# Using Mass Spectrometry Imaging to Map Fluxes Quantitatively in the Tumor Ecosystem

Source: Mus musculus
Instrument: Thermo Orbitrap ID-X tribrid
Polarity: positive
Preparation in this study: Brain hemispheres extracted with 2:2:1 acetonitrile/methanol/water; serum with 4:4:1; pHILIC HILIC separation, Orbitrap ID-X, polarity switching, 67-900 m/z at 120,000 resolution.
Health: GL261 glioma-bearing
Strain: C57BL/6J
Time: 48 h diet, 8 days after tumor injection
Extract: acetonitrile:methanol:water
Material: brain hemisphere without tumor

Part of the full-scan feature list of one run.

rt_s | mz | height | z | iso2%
639 | 618.791 | 2.8e3 | - | -
641 | 74.096 | 6.6e4 | - | -
641 | 79.042 | 5.5e4 | - | -
641 | 145.134 | 1.2e4 | - | -
641 | 100.076 | 6.9e3 | - | -
641 | 116.071 | 6.2e3 | - | -
641 | 163.133 | 4.5e3 | - | -
641 | 656.775 | 3.5e3 | - | -
641 | 107.060 | 3.4e3 | - | -
641 | 110.060 | 3.3e3 | - | -
641 | 126.066 | 3.0e3 | - | -
641 | 460.837 | 2.6e3 | - | -
643 | 104.107 | 1.4e4 | - | -
643 | 156.077 | 1.1e4 | - | -
643 | 115.087 | 9.5e3 | - | -
643 | 114.091 | 8.7e3 | - | -
643 | 123.080 | 5.1e3 | - | -
643 | 202.924 | 4.7e3 | - | -
643 | 86.096 | 4.1e3 | - | -
643 | 212.088 | 3.0e3 | - | -
645 | 81.045 | 5.2e4 | - | -
645 | 137.060 | 1.7e4 | - | -
645 | 152.071 | 1.3e4 | - | -
645 | 154.086 | 7.2e3 | - | -
645 | 95.060 | 6.3e3 | - | -
645 | 110.071 | 6.2e3 | - | -
645 | 91.054 | 5.5e3 | - | -
645 | 130.050 | 4.4e3 | - | -
645 | 111.055 | 4.2e3 | - | -
645 | 148.060 | 3.9e3 | - | -
645 | 100.024 | 3.5e3 | - | -
645 | 112.087 | 2.7e3 | - | -
647 | 80.049 | 1.6e4 | - | -
647 | 354.908 | 5.3e3 | - | -
647 | 123.040 | 4.9e3 | - | -
647 | 159.061 | 3.9e3 | - | -
647 | 98.060 | 2.8e3 | - | -
649 | 115.087 | 9.9e3 | - | -
649 | 132.056 | 3.2e3 | - | -
649 | 575.828 | 3.2e3 | - | -
651 | 93.040 | 6.9e3 | - | -
651 | 118.065 | 4.9e3 | - | -
651 | 114.055 | 2.6e3 | - | -
655 | 139.123 | 7.5e3 | - | -
655 | 113.107 | 5.6e3 | - | -
655 | 111.092 | 4.7e3 | - | -
655 | 96.044 | 3.6e3 | - | -
655 | 159.113 | 3.1e3 | - | -
657 | 147.112 | 6.1e4 | - | -
657 | 90.091 | 1.8e4 | - | -
657 | 104.037 | 1.1e4 | - | -
657 | 112.051 | 1.0e4 | - | -
657 | 103.075 | 5.7e3 | - | -
657 | 126.055 | 4.3e3 | - | -
657 | 130.050 | 4.2e3 | - | -
657 | 129.102 | 2.6e3 | - | -
657 | 427.378 | 2.5e3 | - | -
659 | 212.092 | 3.8e4 | - | -
659 | 173.478 | 1.3e4 | - | -
659 | 158.154 | 8.3e3 | - | -
659 | 156.077 | 8.1e3 | - | -
659 | 88.076 | 6.1e3 | - | -
659 | 89.060 | 5.9e3 | - | -
659 | 116.143 | 4.9e3 | - | -
659 | 151.096 | 3.3e3 | - | -
659 | 138.066 | 3.3e3 | - | -
659 | 203.183 | 2.8e3 | - | -
661 | 147.111 | 2.0e4 | - | -
661 | 154.086 | 1.6e4 | - | -
661 | 83.060 | 7.4e3 | - | -
661 | 95.060 | 6.6e3 | - | -
661 | 116.071 | 6.5e3 | - | -
661 | 72.081 | 6.4e3 | - | -
661 | 214.927 | 5.2e3 | - | -
661 | 124.076 | 2.6e3 | - | -
661 | 127.050 | 2.6e3 | - | -
663 | 137.060 | 4.9e4 | 1 | -
663 | 84.081 | 3.0e4 | - | -
663 | 152.071 | 2.7e4 | 1 | -
663 | 138.091 | 2.3e4 | - | -
663 | 499.041 | 2.0e4 | - | -
663 | 130.159 | 1.5e4 | - | -
663 | 112.051 | 1.1e4 | - | -
663 | 87.044 | 1.1e4 | - | -
663 | 345.059 | 9.2e3 | - | -
663 | 675.005 | 7.5e3 | - | -
663 | 323.077 | 6.2e3 | - | -
663 | 696.987 | 6.2e3 | - | -
663 | 543.005 | 5.8e3 | - | -
663 | 99.055 | 5.6e3 | - | -
663 | 720.932 | 5.3e3 | - | -
663 | 93.045 | 5.2e3 | - | -
663 | 129.102 | 4.5e3 | - | -
663 | 544.969 | 4.1e3 | - | -
663 | 698.951 | 4.1e3 | - | -
663 | 118.065 | 4.0e3 | - | -
663 | 126.091 | 3.1e3 | - | -
663 | 124.039 | 2.9e3 | - | -
663 | 180.102 | 2.6e3 | - | -
663 | 529.903 | 2.6e3 | - | -
665 | 130.086 | 6.1e4 | - | -
665 | 79.042 | 5.6e4 | - | -
665 | 212.092 | 4.0e4 | - | -
665 | 91.054 | 1.6e4 | - | -
665 | 130.085 | 1.4e4 | - | -
665 | 178.975 | 1.3e4 | - | -
665 | 177.975 | 1.1e4 | - | -
665 | 190.107 | 9.8e3 | - | -
665 | 521.023 | 8.1e3 | - | -
665 | 86.060 | 6.7e3 | - | -
665 | 84.080 | 6.1e3 | - | -
665 | 116.143 | 5.7e3 | - | -
665 | 111.092 | 5.1e3 | - | -
665 | 522.987 | 5.0e3 | - | -
665 | 191.103 | 4.1e3 | - | -
665 | 794.755 | 3.3e3 | - | -
665 | 734.570 | 2.8e3 | - | -
665 | 405.025 | 2.6e3 | - | -
665 | 99.066 | 2.6e3 | - | -
667 | 130.109 | 9.2e3 | - | -
667 | 156.077 | 6.9e3 | - | -
667 | 592.825 | 3.9e3 | - | -
667 | 100.024 | 3.6e3 | - | -
667 | 367.041 | 2.8e3 | - | -
668 | 93.040 | 7.1e3 | - | -
668 | 83.060 | 6.4e3 | - | -
668 | 236.934 | 5.5e3 | - | -
668 | 116.002 | 3.7e3 | - | -
670 | 104.037 | 9.5e3 | - | -
670 | 100.076 | 8.4e3 | - | -
670 | 157.028 | 4.8e3 | - | -
672 | 79.042 | 4.5e4 | - | -
672 | 121.086 | 1.1e4 | - | -
672 | 188.070 | 6.2e3 | - | -
672 | 144.066 | 3.5e3 | - | -
672 | 128.082 | 2.7e3 | - | -
674 | 352.928 | 3.0e4 | - | -
674 | 145.134 | 1.2e4 | - | -
674 | 88.076 | 4.8e3 | - | -
674 | 163.133 | 4.2e3 | - | -
676 | 123.040 | 4.9e3 | - | -
676 | 170.118 | 4.4e3 | - | -
676 | 375.920 | 2.8e3 | - | -
676 | 432.847 | 2.6e3 | - | -
678 | 91.029 | 3.7e4 | - | -
678 | 132.077 | 1.2e4 | - | -
678 | 104.107 | 1.1e4 | - | -
678 | 191.091 | 6.2e3 | - | -
678 | 95.060 | 5.3e3 | - | -
680 | 80.049 | 1.2e4 | - | -
680 | 115.087 | 9.4e3 | - | -
680 | 116.071 | 6.5e3 | - | -
680 | 103.075 | 6.2e3 | - | -
680 | 72.081 | 4.8e3 | - | -
680 | 206.154 | 4.6e3 | - | -
680 | 86.096 | 4.6e3 | - | -
682 | 175.118 | 3.2e4 | 1 | -
682 | 88.076 | 5.5e3 | - | -
682 | 412.873 | 4.5e3 | - | -
682 | 173.081 | 4.5e3 | - | -
684 | 158.092 | 9.7e3 | - | -
684 | 199.987 | 3.9e3 | - | -
684 | 84.044 | 3.3e3 | - | -
684 | 132.065 | 2.9e3 | - | -
686 | 145.134 | 8.7e3 | - | -
686 | 96.044 | 3.4e3 | - | -
686 | 112.076 | 3.0e3 | - | -
686 | 155.070 | 2.9e3 | - | -
686 | 179.132 | 2.8e3 | - | -
688 | 156.077 | 5.4e3 | - | -
688 | 130.097 | 5.1e3 | - | -
690 | 72.081 | 5.6e3 | - | -
690 | 116.143 | 5.1e3 | - | -
690 | 176.116 | 4.8e3 | - | -
690 | 125.071 | 3.8e3 | - | -
690 | 102.055 | 3.5e3 | - | -
690 | 178.129 | 3.3e3 | - | -
692 | 130.159 | 1.1e4 | - | -
692 | 177.975 | 1.1e4 | - | -
692 | 131.118 | 7.3e3 | - | -
692 | 189.134 | 6.8e3 | - | -
692 | 123.040 | 5.6e3 | - | -
694 | 212.092 | 6.5e4 | - | -
694 | 103.075 | 5.3e3 | - | -
694 | 170.118 | 4.3e3 | - | -
694 | 277.972 | 2.9e3 | - | -
694 | 528.887 | 2.6e3 | - | -
694 | 202.177 | 2.5e3 | - | -
696 | 146.980 | 5.4e4 | 1 | -
696 | 160.076 | 8.8e3 | - | -
696 | 154.086 | 5.8e3 | - | -
696 | 123.080 | 5.5e3 | - | -
696 | 162.009 | 4.8e3 | - | -
696 | 130.050 | 4.6e3 | - | -
696 | 199.180 | 3.9e3 | - | -
696 | 70.065 | 2.5e3 | - | -
698 | 80.049 | 1.4e4 | - | -
698 | 190.107 | 8.6e3 | - | -
698 | 114.091 | 8.5e3 | - | -
698 | 93.040 | 7.4e3 | - | -
